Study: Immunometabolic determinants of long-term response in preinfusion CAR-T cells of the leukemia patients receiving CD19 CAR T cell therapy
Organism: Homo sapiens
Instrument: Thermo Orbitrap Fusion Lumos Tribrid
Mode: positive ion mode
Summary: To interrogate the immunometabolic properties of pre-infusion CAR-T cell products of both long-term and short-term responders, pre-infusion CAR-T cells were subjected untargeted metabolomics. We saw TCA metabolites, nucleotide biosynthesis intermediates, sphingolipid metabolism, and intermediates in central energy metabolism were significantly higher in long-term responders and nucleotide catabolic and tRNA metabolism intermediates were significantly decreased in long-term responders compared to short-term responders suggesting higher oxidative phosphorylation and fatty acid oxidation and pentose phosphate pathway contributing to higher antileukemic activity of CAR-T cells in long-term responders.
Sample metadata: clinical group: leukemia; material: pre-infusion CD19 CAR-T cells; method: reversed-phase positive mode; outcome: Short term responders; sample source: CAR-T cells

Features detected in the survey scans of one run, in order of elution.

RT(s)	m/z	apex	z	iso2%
62	539.0149	3.4e5	-	-
62	1002.8753	3.4e5	-	-
62	698.7785	3.3e5	-	-
62	153.0659	2.9e5	-	-
62	147.0652	2.7e5	-	-
62	916.7128	2.2e5	-	-
62	658.9739	2.1e5	-	-
62	270.2423	1.9e5	-	-
62	958.9115	1.7e5	-	-
62	676.7962	1.5e5	-	-
62	359.1185	1.3e6	-	-
62	376.1449	1.2e6	1	-
62	149.0449	1.1e6	-	-
62	179.0551	1.1e6	-	-
62	133.0494	8.3e5	-	-
62	621.0180	6.6e5	-	-
62	115.0388	6.0e5	-	-
62	139.0753	4.9e5	-	-
62	125.0233	4.8e5	-	-
62	183.0865	4.1e5	-	-
62	196.9611	4.0e5	-	-
62	125.0597	3.7e5	-	-
62	578.8194	3.5e5	-	-
62	458.8607	3.2e5	-	-
62	176.1394	3.0e5	-	-
62	129.0546	2.9e5	-	-
62	838.9532	2.6e5	-	-
62	159.0764	2.5e5	-	-
62	117.0658	2.5e5	-	-
62	740.9765	2.4e5	-	-
62	783.1749	2.1e5	-	-
62	197.0657	2.1e5	-	-
62	149.1326	1.8e5	-	-
62	1056.8866	1.8e5	-	-
62	338.9022	1.7e5	-	-
62	1078.8706	1.7e5	-	-
62	213.1485	1.6e5	-	-
62	517.0327	1.6e5	-	-
62	718.9946	1.5e5	-	-
63	167.0554	7.7e5	-	-
63	183.0530	4.4e5	-	-
63	113.0232	3.4e5	-	-
63	143.0339	3.2e5	-	-
63	185.1901	2.6e5	-	-
63	162.0761	2.2e5	-	-
63	335.0947	1.9e5	-	-
64	447.0678	6.5e5	-	-
64	324.0592	4.2e5	-	-
64	137.0594	4.0e5	-	-
64	167.1066	3.6e5	-	-
64	346.0412	3.6e5	-	-
64	169.0346	3.2e5	-	-
64	181.1588	3.2e5	-	-
64	154.0626	2.1e5	-	-
64	371.0657	1.6e5	-	-
64	109.1011	5.5e5	-	-
64	144.0656	3.9e5	-	-
64	363.0899	3.7e5	-	-
64	107.0855	3.1e5	-	-
64	155.0703	3.1e5	-	-
64	135.0440	2.6e5	-	-
64	149.0598	2.0e5	-	-
64	114.0661	1.8e5	-	-
64	148.0394	1.7e5	-	-
65	137.1324	1.1e6	-	-
65	129.0658	6.2e5	-	-
65	139.0389	2.4e5	-	-
65	151.1118	2.1e5	-	-
65	189.0306	2.1e5	-	-
65	286.0097	1.5e5	-	-
65	165.1273	1.5e5	-	-
65	213.1849	1.5e5	-	-
65	124.0393	7.7e5	-	-
65	115.0501	5.1e5	-	-
65	167.0485	5.0e5	-	-
65	489.1147	2.4e5	-	-
65	140.0341	2.1e5	-	-
65	347.0944	2.0e5	-	-
65	140.0705	1.8e5	-	-
66	127.0389	7.5e5	-	-
66	365.1055	7.0e5	1	-
66	171.1379	4.0e5	-	-
66	171.1015	2.3e5	-	-
66	168.0654	1.8e5	-	-
66	1004.6403	1.8e5	-	-
66	546.7884	1.7e5	-	-
66	666.7469	1.5e5	-	-
66	125.0961	3.1e5	-	-
66	482.1982	1.9e5	-	-
67	199.1693	1.2e6	-	-
67	222.8888	6.0e5	-	-
67	342.8475	5.9e5	-	-
67	145.0680	5.5e5	-	-
67	320.8657	4.6e5	-	-
67	138.0548	3.4e5	-	-
67	280.8473	3.1e5	-	-
67	143.1067	2.7e5	-	-
67	344.8444	2.5e5	-	-
67	137.0960	2.1e5	-	-
67	400.8059	1.8e5	-	-
67	338.8056	1.6e5	-	-
67	256.8208	1.5e5	-	-
67	402.8031	1.5e5	-	-
67	702.7225	1.5e5	-	-
68	188.1031	9.6e5	-	-
68	146.1176	5.6e5	-	-
68	171.0763	4.7e5	-	-
68	169.1222	3.1e5	-	-
68	185.0148	2.3e5	-	-
68	203.1502	2.2e5	-	-
68	257.1932	2.0e5	-	-
68	282.8443	1.8e5	-	-
68	131.0451	1.7e5	-	-
68	139.0501	4.2e5	-	-
68	224.8858	1.7e5	-	-
69	163.1481	2.7e5	-	-
69	276.1190	2.2e5	-	-
69	201.9857	1.6e5	-	-
69	427.0951	3.1e5	-	-
69	193.9300	2.9e5	-	-
69	589.0442	2.2e5	-	-
69	332.0956	1.8e5	-	-
69	405.0094	1.8e5	-	-
69	238.9280	1.5e5	-	-
70	172.9522	3.6e5	-	-
70	611.0257	1.9e5	-	-
70	393.0833	1.1e6	1	20
70	527.1581	3.6e5	-	-
70	264.0972	2.1e5	-	-
70	154.9417	1.9e5	-	-
70	184.9696	1.7e5	-	-
71	137.1324	1.0e6	-	-
71	123.1168	3.4e5	-	-
71	142.0499	2.7e5	-	-
71	156.0655	2.3e5	-	-
71	178.0715	2.2e5	-	-
72	161.0920	3.0e5	-	-
72	215.9117	2.0e5	-	-
72	160.0605	1.7e5	-	-
72	310.1142	1.7e5	-	-
72	141.9586	1.3e6	-	-
72	125.0363	6.2e5	-	-
72	368.0231	5.7e5	-	-
72	487.9820	2.9e5	-	-
72	196.9326	1.9e5	-	-
72	155.0539	1.7e5	-	-
72	182.9853	1.6e5	-	-
72	371.1367	1.5e5	-	-
73	112.0505	8.8e5	-	-
73	124.0393	8.4e5	-	-
73	130.0498	8.4e5	-	-
73	605.0230	8.0e5	-	-
73	113.9636	6.9e5	-	-
73	131.0523	5.0e5	-	-
73	173.0920	4.2e5	-	-
73	724.9815	3.2e5	-	-
73	157.0859	2.7e5	-	-
73	109.0647	2.1e5	-	-
73	103.0866	1.8e5	-	-
73	202.0883	1.7e5	-	-
73	138.0661	1.7e5	-	-
73	282.2217	1.5e5	-	-
73	127.0390	1.4e6	-	-
73	325.1131	9.1e5	-	-
73	145.0496	6.8e5	-	-
73	114.0549	6.4e5	-	-
73	139.9821	5.9e5	-	-
73	343.1236	5.8e5	-	-
73	827.1802	5.8e5	-	-
73	198.0874	5.7e5	-	-
73	707.2218	5.5e5	-	-
73	427.0759	4.6e5	-	-
73	261.0371	4.5e5	-	-
73	111.0552	4.4e5	-	-
73	131.0815	3.7e5	-	-
73	200.0443	3.1e5	-	-
73	289.0918	3.0e5	-	-
73	111.0804	3.0e5	-	-
73	543.0233	2.9e5	-	-
73	433.0197	2.9e5	-	-
73	183.1745	2.9e5	-	-
73	112.0392	2.6e5	-	-
73	342.1394	2.6e5	-	-
73	109.0284	2.4e5	-	-
73	144.1019	2.4e5	-	-
73	387.0401	2.4e5	-	-
73	501.0383	2.3e5	-	-
73	180.0867	2.3e5	-	-
73	198.0973	2.0e5	-	-
73	135.0804	1.9e5	-	-
73	431.0711	1.6e5	-	-
73	163.0601	1.6e5	-	-
73	396.0347	1.5e5	-	-
73	411.0979	1.5e5	-	-
74	275.9927	4.1e5	-	-
74	479.0473	4.0e5	-	-
74	495.0195	3.8e5	-	-
74	134.1175	1.9e5	-	-
74	433.0932	1.5e5	-	-
74	189.0871	1.4e6	-	-
